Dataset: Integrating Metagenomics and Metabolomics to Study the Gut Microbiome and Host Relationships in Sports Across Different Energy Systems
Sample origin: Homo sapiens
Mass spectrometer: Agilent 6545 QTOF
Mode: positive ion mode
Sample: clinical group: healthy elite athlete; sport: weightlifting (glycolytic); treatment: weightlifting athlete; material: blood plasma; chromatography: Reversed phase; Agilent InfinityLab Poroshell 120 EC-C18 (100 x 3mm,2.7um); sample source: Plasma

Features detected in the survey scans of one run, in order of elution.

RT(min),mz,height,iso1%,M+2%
14.55,886.508,2.7e3,-,-
14.55,453.357,2.1e3,-,-
14.55,757.679,1.6e3,-,-
14.55,393.321,1.4e3,-,-
14.55,934.517,1.3e3,-,-
14.57,672.491,6.0e3,46,-
14.57,734.616,2.1e3,-,-
14.57,391.356,2.1e3,-,-
14.57,887.500,1.6e3,-,-
14.57,264.269,1.3e3,-,-
14.58,507.272,4.4e3,-,-
14.58,552.404,4.2e3,42,-
14.58,543.398,3.9e3,45,-
14.58,337.167,1.4e3,-,-
14.58,392.311,1.4e3,-,-
14.60,389.343,2.1e3,-,-
14.60,376.320,2.0e3,-,-
14.60,412.296,1.8e3,-,-
14.60,141.114,1.7e3,-,-
14.60,506.360,1.6e3,-,-
14.60,890.499,1.5e3,-,-
14.60,122.054,1.5e3,-,-
14.60,461.325,1.4e3,-,-
14.60,103.956,1.4e3,-,-
14.60,407.351,1.3e3,-,-
14.62,336.327,7.0e3,21,-
14.62,355.071,3.5e3,-,-
14.62,435.347,3.5e3,-,-
14.62,390.315,3.4e3,-,-
14.62,271.319,1.9e3,-,-
14.62,831.631,1.8e3,-,-
14.62,633.471,1.5e3,-,-
14.62,319.299,1.5e3,-,-
14.62,721.592,1.3e3,-,-
14.62,357.231,1.3e3,-,-
14.63,628.463,7.3e3,33,-
14.63,521.385,2.6e3,64,-
14.63,684.563,2.3e3,51,-
14.63,885.501,2.2e3,-,-
14.63,946.465,1.5e3,-,-
14.63,482.406,1.4e3,-,-
14.65,920.455,3.0e3,-,-
14.65,798.455,2.6e3,-,-
14.65,515.372,2.0e3,-,-
14.65,71.086,1.6e3,-,-
14.65,855.468,1.5e3,-,-
14.65,777.469,1.5e3,-,-
14.65,512.414,1.3e3,-,-
14.66,135.044,8.7e3,-,-
14.66,559.399,3.1e3,-,-
14.66,860.499,2.4e3,-,-
14.66,475.379,2.1e3,-,-
14.66,499.373,2.0e3,-,-
14.66,755.607,1.6e3,-,-
14.66,726.544,1.6e3,-,-
14.66,485.356,1.2e3,-,-
14.68,491.373,4.4e3,-,-
14.68,531.366,4.3e3,-,-
14.68,888.519,1.9e3,-,-
14.68,864.485,1.7e3,-,-
14.68,236.237,1.5e3,-,-
14.68,924.487,1.5e3,-,-
14.68,892.519,1.2e3,-,-
14.68,285.334,1.2e3,-,-
14.70,484.437,3.5e3,-,-
14.70,479.334,2.6e3,-,-
14.70,890.534,1.4e3,-,-
14.70,132.102,1.4e3,-,-
14.70,520.336,1.2e3,-,-
14.71,329.248,4.3e3,-,-
14.71,797.453,4.1e3,-,-
14.71,477.357,2.1e3,-,-
14.71,725.530,1.9e3,-,-
14.71,788.349,1.8e3,-,-
14.73,429.373,4.2e3,-,-
14.73,313.147,4.1e3,-,-
14.73,807.632,3.5e3,-,-
14.73,713.501,3.0e3,-,-
14.73,777.523,2.3e3,-,-
14.73,795.519,2.1e3,-,-
14.73,850.567,2.0e3,-,-
14.73,872.543,2.0e3,-,-
14.73,852.554,1.9e3,-,-
14.73,764.597,1.9e3,-,-
14.73,855.577,1.6e3,-,-
14.73,840.584,1.3e3,-,-
14.73,828.609,1.2e3,-,-
14.75,510.453,6.8e3,-,-
14.75,718.536,4.2e3,-,-
14.75,678.506,1.9e3,-,-
14.75,848.646,1.6e3,-,-
14.75,803.538,1.5e3,-,-
14.75,789.674,1.5e3,-,-
14.75,736.573,1.4e3,-,-
14.75,860.617,1.4e3,-,-
14.75,830.694,1.4e3,-,-
14.75,865.526,1.4e3,-,-
14.76,820.586,4.3e3,-,-
14.76,879.474,1.5e3,-,-
14.76,600.470,1.3e3,-,-
14.78,503.409,3.1e3,-,-
14.80,310.311,8.0e3,29,-
14.80,540.412,7.9e3,43,-
14.80,57.070,5.1e3,-,-
14.80,774.594,5.0e3,-,-
14.80,746.569,4.1e3,-,-
14.80,257.247,4.0e3,-,-
14.80,378.298,2.8e3,-,-
14.80,543.401,2.5e3,-,-
14.80,463.340,1.8e3,-,-
14.80,633.470,1.6e3,-,-
14.80,102.955,1.5e3,-,-
14.80,689.560,1.3e3,-,-
14.81,239.237,6.7e3,-,-
14.81,465.218,3.8e3,-,-
14.81,95.086,3.6e3,-,-
14.81,640.536,2.6e3,-,-
14.81,279.093,2.2e3,-,-
14.81,445.368,1.9e3,-,-
14.81,383.205,1.8e3,-,-
14.81,83.086,1.6e3,-,-
14.81,591.461,1.6e3,-,-
14.81,468.389,1.4e3,-,-
14.81,374.302,1.3e3,-,-
14.81,801.681,1.3e3,-,-
14.83,820.618,5.4e3,-,-
14.83,832.637,2.5e3,-,-
14.83,399.250,2.1e3,-,-
14.83,195.122,1.7e3,-,-
14.83,212.238,1.6e3,-,-
14.85,379.227,8.6e3,-,-
14.85,774.628,2.6e3,-,-
14.85,59.931,2.0e3,-,-
14.85,499.375,1.9e3,-,-
14.85,885.505,1.8e3,-,-
14.85,376.319,1.8e3,-,-
14.85,575.392,1.8e3,-,-
14.85,585.427,1.5e3,-,-
14.85,288.254,1.2e3,-,-
14.86,909.512,2.7e3,-,-
14.86,753.564,2.4e3,-,-
14.86,878.466,2.1e3,-,-
14.86,263.237,1.9e3,-,-
14.86,496.421,1.5e3,-,-
14.86,923.489,1.4e3,-,-
14.88,250.087,6.5e3,-,-
14.88,414.432,3.8e3,-,-
14.88,232.076,3.0e3,-,-
14.88,265.253,2.3e3,-,-
14.88,114.091,2.1e3,-,-
14.88,521.383,1.7e3,-,-
14.88,864.498,1.6e3,-,-
14.88,536.401,1.6e3,-,-
14.88,563.425,1.5e3,-,-
14.88,520.437,1.5e3,-,-
14.88,924.489,1.4e3,-,-
14.88,419.351,1.3e3,-,-
14.90,255.212,3.0e3,-,-
14.90,135.117,2.6e3,-,-
14.90,287.236,1.9e3,-,-
14.90,916.514,1.5e3,-,-
14.90,470.421,1.4e3,-,-
14.90,163.149,1.3e3,-,-
14.91,574.386,3.5e3,-,-
14.91,719.540,2.2e3,-,-
14.91,118.967,1.4e3,-,-
14.91,823.598,1.3e3,-,-
14.91,816.698,1.3e3,-,-
14.93,774.597,5.2e3,-,-
14.93,774.565,4.7e3,-,-
14.93,596.510,3.7e3,-,-
14.93,798.600,3.3e3,-,-
14.93,473.362,3.3e3,-,-
14.93,119.086,2.8e3,-,-
14.93,800.580,1.3e3,-,-
14.95,305.248,8.5e3,-,-
14.95,820.609,5.5e3,-,-
14.95,930.492,3.5e3,-,-
14.95,890.502,1.8e3,-,-
14.95,815.575,1.7e3,-,-
14.95,163.076,1.7e3,-,-
14.95,956.507,1.4e3,-,-
14.95,890.530,1.3e3,-,-
14.95,892.515,1.2e3,-,-
14.96,788.671,4.8e3,-,-
14.96,766.534,4.3e3,53,-
14.96,800.543,2.1e3,-,-
14.96,896.452,2.0e3,60,-
14.96,410.348,1.6e3,-,-
14.96,775.633,1.2e3,-,-
14.98,775.571,3.9e3,-,-
14.98,716.550,3.5e3,66,-
14.98,714.506,1.6e3,-,-
14.98,673.531,1.2e3,-,-
14.99,862.505,2.5e3,59,-
14.99,774.654,2.3e3,-,-
14.99,105.034,2.1e3,-,-
14.99,948.476,1.6e3,-,-
14.99,158.154,1.4e3,-,-
14.99,768.712,1.4e3,-,-
14.99,751.546,1.3e3,-,-
15.01,774.584,5.1e3,-,-
15.01,270.280,2.6e3,-,-
15.01,628.376,2.6e3,-,-
15.01,931.496,2.0e3,-,-
15.01,922.466,1.8e3,-,-
15.01,872.550,1.8e3,-,-
15.01,797.554,1.7e3,-,-
15.01,102.955,1.6e3,-,-
15.01,864.483,1.4e3,-,-
15.03,645.498,3.0e3,-,-
15.03,672.528,2.9e3,-,-
15.03,813.552,1.9e3,-,-
15.03,629.503,1.5e3,-,-
15.03,435.348,1.2e3,-,-
15.04,408.333,8.8e3,-,-
15.04,747.573,2.5e3,69,-
15.04,828.610,2.3e3,-,-
15.04,501.394,2.1e3,-,-
15.06,579.499,3.7e3,-,-
15.06,559.397,3.3e3,-,-
15.06,493.389,3.2e3,-,-
15.06,487.341,3.0e3,-,-
15.06,147.081,2.6e3,-,-
15.06,531.368,2.5e3,-,-
15.06,541.388,2.2e3,-,-
15.06,465.358,2.0e3,-,-
15.06,363.311,2.0e3,-,-
15.06,520.437,1.6e3,-,-
15.06,503.376,1.6e3,-,-
15.06,477.394,1.6e3,-,-
15.08,123.117,8.8e3,-,-
15.08,71.086,8.6e3,-,-
15.08,83.086,7.5e3,-,-
15.08,97.102,6.4e3,-,-
15.08,85.101,5.5e3,-,-
15.08,137.132,5.1e3,-,-
15.08,221.227,4.6e3,-,-
15.08,475.341,4.1e3,-,-
15.08,552.484,4.0e3,51,-
15.08,69.070,4.0e3,-,-
15.08,151.148,3.4e3,-,-
15.08,597.511,3.1e3,55,-
15.08,601.482,3.0e3,-,-
15.08,477.355,2.8e3,-,-
15.08,135.117,2.5e3,-,-
15.08,517.388,2.4e3,-,-
15.08,599.465,2.3e3,-,-
15.08,67.055,2.1e3,-,-
15.08,461.323,2.1e3,-,-
15.08,559.473,1.8e3,-,-
15.08,339.272,1.7e3,-,-
15.08,858.494,1.7e3,-,-
15.09,533.382,6.1e3,-,-
15.09,406.330,5.7e3,37,-
15.09,774.599,5.2e3,-,-
15.09,467.374,4.7e3,40,-
15.09,491.372,4.2e3,-,-
15.09,441.298,4.2e3,-,-
15.09,485.385,3.7e3,-,-
15.09,395.362,3.4e3,-,-
15.09,578.419,3.3e3,-,-
15.09,531.274,2.8e3,-,-
15.09,600.471,2.7e3,-,-
15.09,515.372,2.4e3,-,-
15.09,455.375,2.1e3,-,-
15.09,633.470,2.0e3,-,-
15.09,419.352,1.9e3,-,-
15.11,489.356,6.8e3,36,-
15.11,279.232,4.6e3,-,-
15.11,503.410,3.5e3,-,-
15.11,707.542,2.9e3,-,-
15.11,473.325,2.9e3,-,-
15.11,107.086,2.2e3,-,-
15.11,579.423,2.1e3,-,-
15.11,475.378,2.1e3,-,-
15.11,352.321,1.9e3,-,-
15.11,277.217,1.8e3,-,-
15.11,933.509,1.8e3,-,-
15.11,593.475,1.8e3,-,-
15.11,543.400,1.7e3,-,-
15.11,520.408,1.6e3,-,-
15.11,589.444,1.5e3,-,-
15.11,580.502,1.5e3,-,-
15.11,230.249,1.4e3,-,-
15.13,263.238,7.9e3,-,-
15.13,449.363,6.0e3,-,-
15.13,789.561,4.5e3,-,-
15.13,463.340,4.4e3,43,-
15.13,245.227,4.2e3,-,-
15.13,704.523,3.9e3,56,-
15.13,776.524,3.4e3,-,-
15.13,450.365,3.3e3,-,-
15.13,770.513,2.9e3,57,-
15.13,852.554,2.8e3,-,-
15.13,716.523,2.2e3,-,-
15.13,728.560,2.2e3,-,-
15.13,700.530,1.8e3,-,-
15.13,791.629,1.8e3,-,-
15.13,149.132,1.8e3,-,-
15.13,403.358,1.7e3,-,-
15.13,539.432,1.6e3,-,-
15.14,846.538,6.5e3,52,-
15.14,802.537,5.9e3,56,-
15.14,857.587,5.9e3,-,-
15.14,814.575,5.8e3,44,-
15.14,337.201,5.3e3,-,-
15.14,833.647,4.6e3,-,-
15.14,835.662,4.6e3,51,-
15.14,584.474,4.1e3,-,-
15.14,794.516,4.0e3,-,-
15.14,823.530,3.8e3,-,-
15.14,816.641,3.6e3,-,-
15.14,753.580,3.5e3,-,-
15.14,779.597,3.3e3,-,-
15.14,577.483,3.0e3,-,-
15.14,802.574,3.0e3,-,-
15.14,860.613,2.9e3,-,-
15.14,776.570,2.7e3,-,-
15.14,105.070,2.7e3,-,-
15.14,741.561,2.7e3,-,-
15.14,537.413,2.6e3,-,-
15.14,431.352,2.5e3,-,-
15.14,844.617,1.6e3,-,-
15.16,754.574,6.8e3,53,-
15.16,774.586,6.3e3,-,-
15.16,778.574,4.5e3,-,-
15.16,706.539,4.5e3,-,-
15.16,798.617,3.9e3,-,-
15.16,519.405,3.2e3,-,-
15.16,720.589,3.1e3,-,-
15.16,859.600,2.6e3,-,-
15.16,789.671,2.1e3,-,-
15.16,824.613,2.1e3,-,-
15.16,575.467,2.1e3,-,-
15.16,872.543,2.0e3,-,-
15.16,814.728,1.6e3,-,-
15.16,689.561,1.5e3,-,-
15.18,766.533,4.9e3,-,-
15.18,822.599,3.6e3,-,-
15.18,364.307,2.7e3,-,-
15.18,800.617,2.0e3,-,-
15.18,405.373,1.6e3,-,-
15.18,896.453,1.5e3,-,-
15.19,354.337,5.6e3,-,-
15.19,319.299,3.4e3,-,-
15.19,239.150,2.2e3,-,-
15.19,864.491,1.8e3,-,-
15.21,121.072,2.0e3,-,-
15.21,524.370,1.9e3,-,-
15.21,924.487,1.6e3,-,-
15.21,946.469,1.6e3,-,-
15.23,757.619,8.3e3,-,-
15.23,716.554,5.4e3,-,-
15.23,774.566,5.3e3,-,-
15.23,508.458,3.1e3,-,-
15.23,775.602,2.6e3,-,-
15.23,700.523,2.6e3,-,-
15.23,773.548,2.3e3,-,-
15.23,177.112,2.1e3,-,-
15.23,751.571,1.6e3,-,-
15.23,485.354,1.5e3,-,-
15.23,934.516,1.5e3,-,-
15.23,615.458,1.3e3,-,-
15.24,496.421,4.1e3,-,-
15.24,447.404,2.6e3,-,-
15.24,753.562,2.3e3,-,-
15.24,464.432,2.2e3,-,-
15.24,907.504,1.8e3,-,-
15.24,151.097,1.5e3,-,-
15.26,672.528,4.8e3,-,-
15.26,355.070,2.4e3,-,-
15.26,779.574,1.8e3,-,-
15.26,746.665,1.7e3,-,-
15.26,616.464,1.4e3,-,-
15.28,129.018,2.0e3,-,-
15.28,87.937,1.7e3,-,-
15.28,733.660,1.6e3,-,-
15.28,948.484,1.5e3,-,-
15.28,717.521,1.4e3,-,-
15.29,821.588,2.6e3,-,-
15.29,195.122,2.6e3,-,-
15.29,539.431,2.5e3,-,-
15.29,841.455,2.1e3,-,-
15.29,799.631,2.0e3,-,-
15.29,888.518,1.9e3,-,-
15.29,748.579,1.9e3,-,-
15.29,408.370,1.8e3,-,-
15.29,562.417,1.2e3,-,-
15.31,733.611,6.3e3,-,-
15.31,600.483,4.3e3,-,-
15.31,403.378,3.2e3,-,-
15.31,299.259,2.8e3,-,-
15.31,478.350,2.2e3,-,-
15.31,107.049,2.1e3,-,-
15.32,628.501,6.1e3,-,-
15.32,455.375,4.8e3,-,-
15.32,477.356,3.8e3,-,-
15.32,720.550,1.8e3,-,-
15.32,913.529,1.7e3,-,-
